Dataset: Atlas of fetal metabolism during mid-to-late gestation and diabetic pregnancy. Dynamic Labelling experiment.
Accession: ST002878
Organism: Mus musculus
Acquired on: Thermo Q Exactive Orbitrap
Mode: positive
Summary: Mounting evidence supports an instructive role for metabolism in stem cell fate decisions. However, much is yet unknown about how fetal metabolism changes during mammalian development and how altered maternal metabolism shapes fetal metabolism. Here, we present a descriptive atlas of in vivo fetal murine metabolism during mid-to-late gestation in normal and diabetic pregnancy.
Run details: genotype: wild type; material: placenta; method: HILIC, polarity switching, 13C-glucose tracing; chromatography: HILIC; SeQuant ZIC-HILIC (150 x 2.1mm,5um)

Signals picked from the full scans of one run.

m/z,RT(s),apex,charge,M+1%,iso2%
461.969,201,5.3e3,-,-,-
214.068,201,4.7e3,-,-,-
251.076,201,4.1e3,-,-,-
234.184,201,4.1e3,-,-,-
271.113,204,1.9e4,1,23,26
231.083,204,1.9e4,-,-,-
316.013,204,1.5e4,-,-,-
356.005,204,1.4e4,-,-,-
421.977,204,1.0e4,-,-,-
280.089,204,8.8e3,-,-,-
72.045,204,6.8e3,-,-,-
335.195,204,6.8e3,-,-,-
317.996,204,5.9e3,-,-,-
325.088,204,5.7e3,-,-,-
256.058,204,4.9e3,-,-,-
123.964,204,4.0e3,-,-,-
150.063,204,3.9e3,-,-,-
269.100,207,2.0e4,-,-,-
257.112,207,9.3e3,-,-,-
112.120,207,6.0e3,-,-,-
156.065,207,5.9e3,-,-,-
302.158,207,5.1e3,-,-,-
310.309,207,3.8e3,-,-,-
95.086,211,7.5e4,-,-,-
256.117,211,4.9e4,1,14,-
372.076,211,9.9e3,-,-,-
252.053,211,9.3e3,-,-,-
224.073,211,6.4e3,-,-,-
246.144,211,5.9e3,-,-,-
401.246,211,4.3e3,-,-,-
111.055,214,1.7e4,-,-,-
328.095,214,1.2e4,-,-,-
258.107,214,1.1e4,-,-,-
250.891,214,9.5e3,-,-,-
361.138,214,7.5e3,-,-,-
135.003,214,6.7e3,-,-,-
420.317,214,5.7e3,-,-,-
195.112,214,4.4e3,-,-,-
112.109,217,2.7e4,-,-,-
218.129,217,1.3e4,-,-,-
